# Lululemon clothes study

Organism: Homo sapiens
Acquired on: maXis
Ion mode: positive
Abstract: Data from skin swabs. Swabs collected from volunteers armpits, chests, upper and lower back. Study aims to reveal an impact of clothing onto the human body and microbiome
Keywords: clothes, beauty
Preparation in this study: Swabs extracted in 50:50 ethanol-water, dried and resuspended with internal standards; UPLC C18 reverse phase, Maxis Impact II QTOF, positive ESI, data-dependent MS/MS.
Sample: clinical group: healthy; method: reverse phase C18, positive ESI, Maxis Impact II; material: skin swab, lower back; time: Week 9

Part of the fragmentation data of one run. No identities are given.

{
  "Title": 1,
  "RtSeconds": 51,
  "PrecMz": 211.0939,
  "mz_array": [211.0929, 195.1232, 195.1011, 193.0922, 192.0890, 177.1103, 176.0016, 149.0557, 133.0879, 131.9737, 122.0400, 119.9611, 119.0706, 99.0435, 97.0657, 93.0717],
  "intensity_array": [100, 29, 28, 17, 23, 17, 20, 23, 29, 19, 18, 24, 17, 25, 38, 27]
}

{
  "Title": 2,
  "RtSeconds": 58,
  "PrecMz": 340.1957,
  "mz_array": [340.1979, 338.1193, 321.1535, 276.1481, 274.1902, 273.1747, 272.1724, 261.1381, 255.1386, 249.1660, 246.2817, 236.1497, 230.1473, 228.1005, 226.1529, 225.1146, 221.1315, 211.0934, 196.1066, 181.0680, 175.1173, 166.0874, 157.0829, 138.8748, 129.1092, 110.0184, 108.0471, 95.0631],
  "intensity_array": [100, 25, 19, 26, 29, 20, 30, 21, 25, 21, 19, 18, 17, 21, 17, 21, 21, 17, 18, 41, 22, 19, 25, 25, 33, 25, 18, 26]
}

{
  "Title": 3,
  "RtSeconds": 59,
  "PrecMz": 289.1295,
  "mz_array": [263.1019, 242.0964, 237.0628, 232.1033, 230.0798, 228.0917, 227.0912, 214.1718, 212.0710, 206.0348, 185.0533, 184.0780, 181.0709, 181.0253, 179.0347, 166.1183, 164.0432, 159.0720, 157.0828, 146.1130, 141.0708, 133.0790, 132.1021, 131.0878, 122.0556, 112.0751, 96.0463, 86.0995],
  "intensity_array": [25, 14, 16, 15, 100, 19, 25, 20, 39, 18, 18, 20, 16, 19, 29, 17, 21, 26, 34, 20, 19, 15, 14, 21, 19, 16, 28, 20]
}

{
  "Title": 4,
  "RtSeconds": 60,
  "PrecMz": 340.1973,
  "mz_array": [296.1492, 273.2140, 272.1754, 270.1875, 263.1598, 260.0901, 259.0666, 255.1409, 252.0975, 249.1655, 226.0751, 208.1353, 207.1166, 206.0890, 199.1301, 197.0532, 183.0996, 181.1163, 181.0827, 181.0725, 177.0867, 175.1205, 163.1134, 161.0977, 157.0824, 155.0884, 113.0639, 84.0874],
  "intensity_array": [41, 62, 98, 39, 50, 41, 45, 42, 36, 50, 48, 38, 45, 50, 42, 36, 44, 36, 50, 77, 45, 100, 44, 36, 80, 45, 62, 39]
}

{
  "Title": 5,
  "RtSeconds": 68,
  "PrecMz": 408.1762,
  "mz_array": [399.2397, 391.1635, 378.4288, 373.2592, 351.1728, 348.1898, 344.1437, 303.1012, 275.1824, 272.0562, 229.0999, 227.0848, 223.0902, 222.0711, 211.1019, 207.1117, 207.0949, 206.0982, 205.0984, 204.8783, 189.0728, 188.0701, 187.0739, 187.0058, 183.1237, 146.0646, 144.0833, 126.0937],
  "intensity_array": [23, 19, 22, 20, 29, 18, 27, 23, 25, 18, 19, 27, 21, 18, 19, 20, 23, 37, 100, 36, 17, 70, 17, 19, 20, 19, 18, 18]
}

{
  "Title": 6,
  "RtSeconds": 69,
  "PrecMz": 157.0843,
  "mz_array": [157.0859, 141.0897, 140.0791, 113.0957, 102.9522, 95.0826],
  "intensity_array": [100, 29, 26, 12, 21, 33]
}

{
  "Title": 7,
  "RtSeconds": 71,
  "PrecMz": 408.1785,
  "mz_array": [388.7181, 387.1335, 351.1435, 327.1005, 325.2949, 321.1239, 319.0823, 304.0872, 303.0532, 261.1189, 257.1534, 226.0648, 207.1078, 205.0978, 204.0841, 203.1010, 189.0755, 188.0727, 187.1043, 183.0970, 167.1208, 167.0693, 162.0800, 159.0913, 146.0841, 146.0654, 125.0973, 84.0473],
  "intensity_array": [11, 9, 11, 9, 11, 11, 9, 8, 8, 8, 12, 30, 8, 100, 8, 11, 9, 34, 8, 8, 8, 8, 8, 19, 8, 9, 10, 10]
}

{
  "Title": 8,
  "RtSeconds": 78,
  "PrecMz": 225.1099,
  "mz_array": [225.1103, 209.1620, 209.1369, 207.0648, 206.0716, 185.0746, 183.1075, 182.1252, 166.1180, 152.0699, 141.0942, 127.1187, 127.0851, 114.0931, 113.1188, 109.1014],
  "intensity_array": [100, 15, 22, 13, 21, 12, 25, 21, 33, 20, 26, 21, 31, 20, 28, 30]
}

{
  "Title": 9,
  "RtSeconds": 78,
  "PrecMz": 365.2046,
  "mz_array": [363.1899, 349.1464, 346.1898, 339.1010, 309.2340, 303.0804, 285.0747, 280.1134, 253.1481, 251.0895, 238.1521, 222.1156, 207.0676, 206.1041, 206.0806, 205.0974, 205.0580, 190.0794, 189.0728, 188.0715, 183.1991, 183.0967, 180.0804, 167.0659, 165.0648, 155.0684, 136.1355, 130.0612],
  "intensity_array": [9, 8, 9, 9, 6, 10, 9, 7, 6, 11, 8, 11, 9, 11, 11, 90, 11, 6, 13, 100, 8, 15, 8, 11, 9, 9, 5, 9]
}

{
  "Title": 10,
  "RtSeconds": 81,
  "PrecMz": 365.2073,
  "mz_array": [350.1365, 347.0430, 335.0467, 317.1960, 274.1398, 253.1420, 251.1372, 251.0995, 232.1032, 223.1470, 207.0593, 206.0995, 206.0404, 205.1637, 205.0967, 194.0705, 189.0752, 188.0997, 188.0708, 183.1004, 173.1548, 171.0621, 170.0575, 159.1221, 146.0611, 130.0659, 110.0749, 102.0891],
  "intensity_array": [9, 7, 10, 9, 11, 9, 15, 8, 9, 9, 16, 16, 10, 11, 79, 12, 19, 9, 100, 10, 12, 9, 10, 8, 18, 9, 13, 10]
}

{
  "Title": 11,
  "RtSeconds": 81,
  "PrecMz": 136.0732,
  "mz_array": [136.0730, 119.1360, 119.1208],
  "intensity_array": [100, 5, 11]
}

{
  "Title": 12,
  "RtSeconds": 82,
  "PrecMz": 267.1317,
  "mz_array": [267.1317, 251.1055, 251.0835, 249.0899, 233.1571, 224.1327, 222.0475, 210.1108, 171.1193, 157.0863, 149.0620, 136.0682, 120.0834],
  "intensity_array": [100, 18, 17, 22, 17, 14, 14, 22, 21, 20, 20, 18, 18]
}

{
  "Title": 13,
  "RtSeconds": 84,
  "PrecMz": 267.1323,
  "mz_array": [267.1322, 251.1024, 249.1496, 249.1224, 249.0874, 249.0616, 244.0647, 235.0737, 209.0959, 206.1146, 204.0555, 189.0075, 179.0798, 169.1012, 168.1082, 167.0887, 166.0848, 163.1083, 153.0540, 144.0619, 143.1109, 101.0655],
  "intensity_array": [100, 11, 21, 25, 15, 17, 16, 25, 17, 6, 25, 19, 16, 23, 14, 23, 14, 30, 16, 33, 20, 18]
}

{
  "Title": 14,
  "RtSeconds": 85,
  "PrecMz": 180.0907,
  "mz_array": [171.0855, 165.0547, 162.0688, 143.8732, 124.0519, 123.0409],
  "intensity_array": [69, 60, 100, 23, 71, 56]
}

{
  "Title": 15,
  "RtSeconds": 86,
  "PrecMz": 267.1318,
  "mz_array": [267.1328, 251.1846, 251.1120, 251.0899, 249.0919, 248.0665, 233.0021, 232.1335, 231.1545, 231.1309, 222.0358, 221.1909, 221.1138, 210.1340, 207.1030, 177.0681, 155.0636, 143.1129, 125.0861, 117.0907, 111.1178, 83.0534],
  "intensity_array": [100, 8, 9, 6, 13, 8, 8, 10, 12, 14, 15, 10, 13, 10, 17, 7, 10, 16, 6, 13, 15, 17]
}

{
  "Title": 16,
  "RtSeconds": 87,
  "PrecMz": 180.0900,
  "mz_array": [177.0152, 171.0944, 159.0518, 145.1108, 125.0505, 125.0059, 124.0503, 113.0639],
  "intensity_array": [70, 100, 67, 63, 77, 51, 53, 58]
}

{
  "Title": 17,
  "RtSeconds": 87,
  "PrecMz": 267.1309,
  "mz_array": [267.1296, 250.1314, 250.0841, 249.1371, 249.0833, 235.0798, 233.1449, 231.0636, 221.0664, 209.0787, 208.1036, 207.0965, 207.0735, 203.0753, 176.0625, 167.0950, 162.0849, 153.0565, 145.0940, 143.1026, 142.0896, 113.0257, 97.0285, 89.9419, 76.9868],
  "intensity_array": [100, 10, 10, 9, 30, 14, 11, 8, 12, 12, 6, 9, 12, 16, 12, 12, 15, 14, 13, 13, 13, 6, 14, 13, 13]
}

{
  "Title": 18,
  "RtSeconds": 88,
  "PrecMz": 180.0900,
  "mz_array": [166.0437, 162.0824, 156.1367, 138.0546, 124.0517, 119.0533],
  "intensity_array": [73, 76, 61, 39, 100, 53]
}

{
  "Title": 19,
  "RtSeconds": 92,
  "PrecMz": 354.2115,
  "mz_array": [354.2153, 339.1158, 336.2358, 335.2761, 335.0865, 334.1939, 327.0208, 312.1758, 310.1822, 309.2026, 290.1000, 273.0262, 267.0701, 241.1166, 240.0923, 231.0453, 213.0712, 207.1136, 205.0438, 203.1404, 199.0569, 195.0704, 193.0646, 183.0999, 181.0827, 166.9790, 137.0992, 109.0700],
  "intensity_array": [100, 18, 18, 22, 19, 17, 21, 16, 15, 23, 24, 18, 19, 21, 16, 21, 22, 19, 24, 18, 23, 24, 29, 38, 21, 24, 24, 18]
}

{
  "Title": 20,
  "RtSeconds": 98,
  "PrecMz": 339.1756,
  "mz_array": [337.1931, 337.1604, 337.1012, 306.1983, 286.8529, 285.1117, 279.1377, 269.1440, 253.1291, 237.1268, 237.0808, 234.1249, 231.1724, 225.1085, 225.0846, 224.8844, 224.0878, 183.1032, 182.0849, 181.1215, 181.0840, 180.0777, 166.0436, 132.0813, 121.0344, 116.0735, 109.0408, 84.9496],
  "intensity_array": [8, 12, 32, 12, 19, 12, 12, 11, 13, 13, 8, 11, 16, 12, 21, 11, 13, 26, 14, 16, 100, 10, 16, 13, 12, 19, 15, 3]
}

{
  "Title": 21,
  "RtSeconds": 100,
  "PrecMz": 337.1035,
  "mz_array": [337.1043, 335.1960, 323.2684, 321.0986, 320.1359, 319.1283, 280.1569, 277.0622, 268.1290, 266.1500, 248.1635, 238.1185, 230.1291, 228.1034, 225.1445, 225.1188, 224.0968, 212.9783, 193.0813, 184.0574, 181.0833, 177.0521, 173.1573, 168.0694, 167.0743, 151.0722, 135.1197, 120.0811],
  "intensity_array": [100, 19, 7, 9, 11, 20, 13, 10, 6, 16, 11, 13, 8, 16, 12, 32, 14, 10, 18, 13, 42, 17, 23, 13, 19, 19, 17, 14]
}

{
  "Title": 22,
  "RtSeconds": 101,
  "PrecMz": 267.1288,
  "mz_array": [265.0918, 261.0671, 251.1811, 249.1139, 231.1240, 230.0806, 228.2296, 226.0117, 209.1246, 209.1044, 207.1021, 205.1093, 196.0785, 183.1021, 171.1270, 167.0665, 163.1082, 158.0486, 133.1017, 113.1040],
  "intensity_array": [100, 66, 50, 97, 91, 63, 78, 47, 50, 38, 84, 97, 91, 94, 94, 56, 69, 38, 56, 97]
}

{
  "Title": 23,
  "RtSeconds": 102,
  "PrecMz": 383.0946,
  "mz_array": [383.0930, 367.2849, 365.1545, 337.1856, 336.2026, 332.0963, 320.1640, 305.1536, 302.1034, 275.1062, 266.1367, 263.1077, 241.1053, 238.9301, 234.1186, 231.1480, 227.1247, 226.1553, 226.1134, 225.1105, 223.1376, 223.1019, 214.1363, 194.0841, 183.1082, 182.1681, 174.1307, 152.0478],
  "intensity_array": [100, 16, 16, 24, 16, 18, 18, 19, 23, 18, 21, 25, 15, 18, 17, 15, 18, 35, 19, 42, 24, 19, 19, 21, 23, 16, 23, 16]
}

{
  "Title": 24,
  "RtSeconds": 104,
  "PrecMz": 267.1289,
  "mz_array": [267.1307, 251.1179, 250.0744, 246.0409, 242.0587, 224.1235, 209.1274, 185.0448, 165.0699, 157.0836, 140.0788, 139.0742, 111.1135],
  "intensity_array": [100, 9, 9, 14, 8, 9, 10, 17, 11, 17, 12, 15, 18]
}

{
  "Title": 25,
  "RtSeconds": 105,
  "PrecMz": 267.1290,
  "mz_array": [267.1324, 265.1307, 258.1920, 251.2474, 251.1653, 249.1337, 247.0854, 245.0018, 243.0544, 236.0608, 233.0444, 227.0188, 224.1802, 214.1510, 207.1078, 202.0859, 179.1090, 151.1137, 136.0747, 95.0514],
  "intensity_array": [100, 14, 17, 14, 7, 11, 18, 15, 15, 7, 14, 11, 12, 13, 16, 13, 14, 10, 17, 15]
}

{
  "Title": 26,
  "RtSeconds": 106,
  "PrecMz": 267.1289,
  "mz_array": [267.1300, 265.1599, 251.1970, 249.1464, 249.1181, 246.9790, 244.0054, 238.0293, 235.1255, 231.1725, 231.0786, 226.1436, 211.1136, 208.1093, 207.0964, 202.0209, 189.0239, 169.9308, 166.0026, 153.1353, 137.0642],
  "intensity_array": [100, 17, 17, 12, 11, 9, 15, 21, 19, 13, 12, 15, 11, 19, 11, 19, 18, 4, 4, 8, 20]
}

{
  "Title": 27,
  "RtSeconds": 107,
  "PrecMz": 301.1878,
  "mz_array": [301.1853, 299.1445, 294.1710, 283.0676, 282.1871, 267.1450, 265.1437, 257.1563, 256.1258, 243.1394, 228.1665, 227.1089, 223.1438, 216.0730, 210.1309, 204.1327, 197.1648, 186.0838, 173.0655, 172.1158, 171.1102, 164.1093, 159.9999, 144.1025, 143.1162, 135.1174, 129.0707, 109.0263],
  "intensity_array": [36, 38, 34, 41, 36, 26, 36, 32, 27, 45, 34, 29, 37, 44, 24, 58, 28, 40, 34, 29, 83, 39, 32, 32, 100, 31, 36, 27]
}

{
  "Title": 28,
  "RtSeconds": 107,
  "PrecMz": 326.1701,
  "mz_array": [326.1700, 324.1856, 324.1497, 311.1246, 308.1516, 307.1609, 307.1257, 300.1373, 282.1896, 281.1478, 279.0945, 261.1959, 246.1722, 244.1423, 227.1299, 200.0725, 195.0843, 183.0995, 171.0906, 171.0281, 159.0742, 156.0794, 154.0756, 151.0868, 149.0473, 127.0784, 125.0993, 110.0748],
  "intensity_array": [100, 19, 20, 26, 17, 17, 20, 18, 24, 20, 18, 26, 16, 24, 16, 22, 20, 31, 27, 17, 17, 15, 17, 25, 20, 23, 24, 26]
}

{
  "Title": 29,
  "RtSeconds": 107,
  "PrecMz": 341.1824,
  "mz_array": [341.1836, 339.2149, 339.1562, 335.2177, 303.2019, 303.1187, 297.7168, 294.1812, 289.9712, 280.1401, 279.1577, 279.1278, 279.0912, 261.1025, 260.9642, 243.1352, 233.0323, 215.0350, 200.0697, 184.0763, 183.1025, 181.0856, 176.1021, 158.1149, 156.0757, 110.0768],
  "intensity_array": [100, 18, 19, 19, 19, 22, 9, 19, 12, 18, 16, 16, 21, 19, 23, 19, 17, 18, 28, 10, 39, 30, 21, 19, 35, 36]
}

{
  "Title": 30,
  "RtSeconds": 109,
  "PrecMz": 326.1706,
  "mz_array": [326.1705, 324.1714, 309.1607, 308.1741, 307.0808, 291.8156, 289.1376, 282.2140, 281.1453, 279.1545, 269.1376, 265.1892, 263.1274, 249.1182, 247.1075, 239.1090, 224.0760, 216.1082, 191.0307, 181.0841, 168.0875, 164.0558, 163.0625, 157.0788, 156.0653, 135.0781, 129.1001, 112.0982],
  "intensity_array": [100, 8, 9, 8, 14, 8, 9, 8, 13, 9, 7, 8, 7, 9, 9, 7, 11, 8, 9, 8, 9, 9, 9, 12, 9, 9, 8, 8]
}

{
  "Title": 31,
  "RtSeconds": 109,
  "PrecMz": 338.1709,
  "mz_array": [338.1692, 320.0824, 319.0998, 311.1282, 303.1535, 302.1903, 280.1269, 279.1445, 275.0901, 271.0161, 266.1468, 265.1600, 248.1416, 247.1075, 231.1665, 229.1423, 225.1116, 220.1080, 192.0753, 183.0995, 182.0904, 177.0972, 169.0959, 161.0597, 139.0532, 132.1042, 129.1024, 121.0367],
  "intensity_array": [100, 45, 36, 26, 46, 26, 30, 41, 59, 38, 25, 26, 25, 29, 29, 25, 30, 38, 59, 33, 59, 58, 50, 47, 38, 38, 32, 26]
}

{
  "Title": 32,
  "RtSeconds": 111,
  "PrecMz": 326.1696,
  "mz_array": [326.1719, 311.1207, 309.2302, 308.1564, 307.2373, 292.2064, 282.1841, 282.1499, 279.1393, 265.1433, 247.1205, 238.1918, 231.1328, 206.1228, 202.1253, 185.9260, 183.0831, 182.0928, 167.0663, 166.1050, 166.0870, 160.0853, 159.0815, 157.0827, 156.0754, 142.0181, 97.0636, 85.0266],
  "intensity_array": [100, 10, 7, 8, 7, 8, 11, 8, 8, 8, 14, 7, 9, 8, 7, 8, 7, 12, 13, 8, 7, 10, 7, 7, 9, 9, 10, 10]
}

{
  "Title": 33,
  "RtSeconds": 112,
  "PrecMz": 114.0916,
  "mz_array": [114.0909, 97.0655],
  "intensity_array": [100, 13]
}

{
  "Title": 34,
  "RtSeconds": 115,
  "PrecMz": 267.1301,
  "mz_array": [267.1294, 265.1761, 265.1210, 255.0528, 254.1155, 251.1042, 250.1627, 250.0651, 249.2029, 249.1414, 249.1212, 248.0693, 232.0605, 225.9609, 225.1324, 224.1295, 223.0992, 215.1752, 207.1508, 207.0906, 139.0461, 115.0737, 99.0416],
  "intensity_array": [100, 4, 11, 8, 10, 10, 9, 12, 12, 12, 18, 10, 6, 7, 8, 10, 5, 5, 11, 6, 9, 10, 9]
}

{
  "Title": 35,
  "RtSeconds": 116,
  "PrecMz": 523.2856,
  "mz_array": [523.2861, 490.2600, 488.1898, 487.4244, 464.2288, 424.2420, 417.1186, 345.1676, 341.2122, 324.1673, 323.1223, 323.0877, 303.0828, 283.1477, 282.1065, 262.1104, 252.1350, 244.1718, 227.1556, 226.1537, 217.0985, 217.0750, 209.1244, 207.1047, 181.1213, 170.9706, 129.1024, 116.0713],
  "intensity_array": [100, 9, 9, 9, 11, 10, 9, 9, 22, 9, 9, 9, 22, 9, 10, 8, 10, 10, 13, 56, 8, 9, 9, 10, 8, 8, 12, 12]
}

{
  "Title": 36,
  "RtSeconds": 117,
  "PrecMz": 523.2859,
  "mz_array": [523.2861, 478.2830, 414.1668, 409.2492, 383.1423, 372.1478, 363.1440, 339.1668, 339.1301, 326.1808, 325.1314, 323.1820, 318.1005, 303.0906, 280.1318, 277.1131, 265.1157, 264.0808, 262.0943, 243.0573, 227.1586, 226.1554, 223.0951, 217.0985, 199.0594, 176.0966, 130.1020, 129.1034],
  "intensity_array": [100, 8, 8, 7, 7, 6, 7, 6, 7, 6, 10, 6, 8, 7, 9, 7, 25, 7, 9, 6, 11, 50, 9, 9, 7, 7, 7, 13]
}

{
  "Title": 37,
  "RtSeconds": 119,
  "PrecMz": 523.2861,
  "mz_array": [523.2858, 521.1890, 520.5027, 510.9603, 468.2148, 426.2252, 423.6637, 416.4517, 408.2386, 391.6990, 341.2151, 341.2047, 337.1257, 335.1298, 312.1472, 308.1631, 291.0898, 267.0757, 265.1156, 244.1629, 242.0771, 227.1561, 226.1552, 223.0937, 183.1046, 156.0706, 129.1026, 86.0969],
  "intensity_array": [100, 6, 9, 7, 6, 8, 6, 6, 12, 7, 5, 6, 10, 6, 6, 5, 9, 7, 15, 10, 5, 29, 79, 6, 6, 6, 21, 6]
}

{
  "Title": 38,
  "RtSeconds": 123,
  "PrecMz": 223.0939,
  "mz_array": [223.0939, 209.0410, 206.0143, 205.0892, 182.0783, 181.0705, 179.1062, 178.9996, 178.0152, 177.1341, 176.0861, 175.1228, 171.1217, 163.0852, 161.1328, 151.0965, 149.1469, 138.9967, 120.0817, 117.0690, 101.0614, 99.0435],
  "intensity_array": [100, 11, 10, 9, 13, 14, 5, 15, 9, 10, 16, 10, 18, 19, 13, 14, 19, 8, 17, 11, 12, 13]
}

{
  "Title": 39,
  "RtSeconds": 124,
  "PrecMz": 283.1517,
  "mz_array": [283.1504, 281.1427, 273.1873, 268.0439, 267.1806, 265.1434, 265.1080, 249.1053, 247.1291, 243.1070, 239.1334, 225.1681, 225.1203, 224.1503, 223.1466, 221.0454, 219.0454, 210.0644, 207.0991, 206.1573, 186.9785, 179.0636, 157.0312, 156.0718, 129.1045, 124.0080, 116.9634, 96.0441],
  "intensity_array": [100, 14, 16, 15, 10, 16, 11, 11, 11, 17, 11, 13, 11, 10, 12, 9, 12, 12, 16, 13, 10, 10, 10, 14, 10, 15, 16, 9]
}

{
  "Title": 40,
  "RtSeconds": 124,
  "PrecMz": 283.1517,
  "mz_array": [283.1494, 269.0688, 267.1364, 266.1350, 265.1380, 251.0549, 225.0248, 223.1051, 216.1344, 213.0479, 209.0860, 205.1093, 205.0608, 199.1018, 191.1049, 183.0482, 180.0777, 172.0609, 166.0949, 141.0422, 129.1046, 123.1181, 121.0673, 119.0858, 114.0612, 109.0658, 96.0442, 83.0841],
  "intensity_array": [100, 8, 9, 11, 10, 10, 8, 8, 9, 9, 14, 8, 9, 7, 9, 11, 10, 7, 8, 7, 8, 10, 8, 7, 7, 9, 10, 8]
}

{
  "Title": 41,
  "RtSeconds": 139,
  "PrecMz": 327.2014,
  "mz_array": [327.2015, 321.1419, 290.2023, 284.1872, 280.1633, 251.1405, 239.1503, 238.0850, 230.1233, 215.1389, 213.0919, 211.9133, 195.1208, 191.1120, 183.1052, 180.0380, 177.0815, 170.0532, 156.0722, 155.1828, 145.1061, 133.0862, 133.0672, 129.1004, 115.0867, 100.0830, 91.0446, 89.0743],
  "intensity_array": [100, 16, 17, 26, 17, 16, 26, 16, 17, 21, 17, 18, 30, 16, 16, 20, 16, 16, 18, 16, 22, 46, 15, 16, 16, 16, 17, 16]
}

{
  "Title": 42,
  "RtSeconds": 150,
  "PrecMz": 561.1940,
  "mz_array": [561.1943, 532.6170, 492.7631, 477.2294, 475.2693, 472.2481, 470.1352, 439.2705, 406.2532, 399.1636, 371.6522, 365.0629, 349.1414, 309.1707, 300.1852, 300.1093, 299.1440, 297.1359, 293.1365, 284.1572, 265.1284, 255.0970, 225.0992, 213.1203, 204.0466, 192.0750, 173.0548, 110.0725],
  "intensity_array": [100, 30, 32, 30, 29, 29, 29, 26, 31, 38, 30, 28, 38, 27, 32, 46, 33, 29, 26, 26, 44, 28, 27, 27, 26, 32, 30, 25]
}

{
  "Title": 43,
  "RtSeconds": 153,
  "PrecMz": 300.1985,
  "mz_array": [300.1996, 284.1787, 281.1435, 279.1641, 263.1691, 239.2627, 237.0408, 230.0865, 228.1283, 217.1290, 216.1231, 209.1532, 202.1072, 193.1404, 192.1330, 186.1027, 180.0562, 168.1389, 160.0739, 155.0683, 153.0883, 145.0500, 143.0834, 123.1168, 115.0404, 102.0926, 97.0264, 95.0630],
  "intensity_array": [100, 10, 10, 12, 12, 14, 13, 17, 11, 13, 62, 13, 51, 18, 11, 11, 10, 21, 15, 13, 12, 15, 12, 56, 11, 77, 12, 15]
}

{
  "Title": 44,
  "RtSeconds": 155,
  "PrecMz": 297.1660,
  "mz_array": [297.1641, 282.2070, 281.1515, 266.1010, 257.2455, 254.1344, 245.1545, 239.1221, 233.1203, 223.0604, 221.1165, 204.1748, 183.1021, 181.0464, 173.0998, 169.0854, 169.0647, 161.0823, 157.0362, 154.9493, 149.0550, 145.0626, 141.0563, 140.0482, 139.0742, 135.0756, 130.0498, 95.0514],
  "intensity_array": [100, 19, 17, 21, 21, 25, 35, 21, 27, 16, 16, 19, 17, 24, 21, 17, 20, 18, 21, 17, 18, 18, 16, 18, 18, 15, 19, 23]
}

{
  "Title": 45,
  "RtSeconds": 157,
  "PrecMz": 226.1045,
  "mz_array": [209.1519, 209.1269, 209.0382, 208.9893, 208.1782, 207.1350, 191.1430, 191.1039, 183.0841, 181.8083, 179.1024, 173.1278, 167.0768, 161.0925, 159.0793, 153.0933, 151.1064, 143.1097, 133.1003, 128.1154, 123.1221, 119.0859, 107.0866, 96.0891, 93.0698, 87.0959, 85.0286, 81.0707],
  "intensity_array": [76, 89, 43, 41, 50, 46, 70, 42, 39, 45, 43, 39, 43, 39, 41, 39, 45, 62, 55, 43, 100, 41, 43, 39, 39, 41, 43, 39]
}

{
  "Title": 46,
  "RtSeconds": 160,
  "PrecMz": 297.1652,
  "mz_array": [297.1686, 295.1580, 281.1418, 281.1168, 263.1726, 233.0750, 232.1334, 227.1030, 221.1196, 219.0958, 211.0934, 203.0959, 202.1096, 199.1104, 199.0671, 195.0760, 193.1211, 191.1463, 184.1763, 165.0956, 156.0994, 145.0460, 139.0790, 128.1109, 123.1160, 115.0396, 109.0929, 93.0698],
  "intensity_array": [100, 28, 17, 16, 14, 16, 15, 14, 15, 16, 19, 16, 18, 16, 19, 17, 17, 19, 18, 18, 15, 26, 15, 21, 18, 33, 15, 16]
}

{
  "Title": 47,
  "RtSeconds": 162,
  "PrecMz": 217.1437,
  "mz_array": [217.1450, 207.0906, 205.1036, 201.0878, 199.1427, 199.0906, 199.0597, 199.0284, 198.9164, 185.0583, 181.0813, 174.0651, 173.1074, 173.0786, 168.8111, 168.1236, 155.1056, 155.0709, 147.0676, 137.0665, 129.0887, 123.0806, 111.0379, 107.0866, 101.0334, 97.0960, 79.0536],
  "intensity_array": [100, 20, 30, 29, 26, 18, 17, 20, 6, 23, 50, 21, 19, 72, 6, 38, 28, 15, 24, 30, 22, 25, 23, 22, 22, 33, 27]
}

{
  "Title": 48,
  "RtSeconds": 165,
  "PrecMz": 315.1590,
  "mz_array": [299.1474, 298.1801, 297.1461, 295.1386, 280.1431, 279.1400, 263.1727, 262.1335, 261.1542, 237.0929, 226.0928, 225.0923, 223.0518, 211.0770, 184.1080, 181.1263, 181.0480, 179.0825, 166.0874, 159.0879, 159.0593, 151.0339, 149.0641, 149.0491, 133.0858, 131.0484, 125.0994, 120.0790],
  "intensity_array": [17, 16, 26, 28, 32, 100, 17, 22, 25, 32, 19, 21, 17, 99, 28, 22, 17, 16, 16, 19, 18, 24, 17, 19, 17, 41, 16, 22]
}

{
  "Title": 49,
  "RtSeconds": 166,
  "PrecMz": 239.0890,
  "mz_array": [239.0906, 223.1380, 221.1542, 220.0756, 211.1282, 203.1009, 200.1008, 196.1010, 195.1373, 192.1059, 191.0776, 190.0933, 181.1324, 181.0828, 175.1178, 175.0704, 170.0737, 169.0701, 166.0797, 151.0796, 141.0802, 129.0956, 125.0950, 120.0824, 113.0596, 107.0846, 101.0255, 99.0422],
  "intensity_array": [100, 34, 13, 13, 13, 13, 13, 13, 13, 23, 17, 22, 12, 14, 19, 14, 20, 19, 13, 15, 15, 30, 20, 34, 18, 13, 14, 28]
}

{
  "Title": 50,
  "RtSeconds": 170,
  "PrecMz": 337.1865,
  "mz_array": [337.1855, 335.1491, 328.0982, 321.1696, 319.1563, 278.1667, 257.0889, 243.0542, 215.1516, 205.9885, 204.1121, 201.0565, 199.1460, 189.0702, 187.1174, 178.0921, 177.0742, 171.0774, 169.0310, 167.0406, 158.0674, 156.1370, 144.1119, 141.0562, 139.1092, 139.0496, 137.1013, 120.0788],
  "intensity_array": [100, 10, 10, 9, 11, 15, 14, 9, 18, 10, 11, 11, 9, 9, 12, 9, 11, 10, 9, 10, 10, 31, 11, 12, 22, 13, 10, 11]
}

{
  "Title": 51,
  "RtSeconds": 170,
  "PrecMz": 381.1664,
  "mz_array": [381.1648, 365.2458, 363.1551, 356.6836, 341.1281, 321.1731, 276.1377, 267.1479, 263.0656, 261.1312, 259.1109, 232.1027, 227.0186, 217.1571, 217.1279, 203.1033, 183.0885, 181.0490, 180.0348, 175.0727, 161.0948, 158.9912, 139.1164, 135.0686, 127.0760, 124.0789, 121.1001, 121.0389],
  "intensity_array": [100, 9, 23, 12, 7, 13, 7, 12, 9, 7, 7, 9, 8, 8, 8, 12, 7, 7, 7, 7, 9, 9, 10, 8, 7, 9, 11, 10]
}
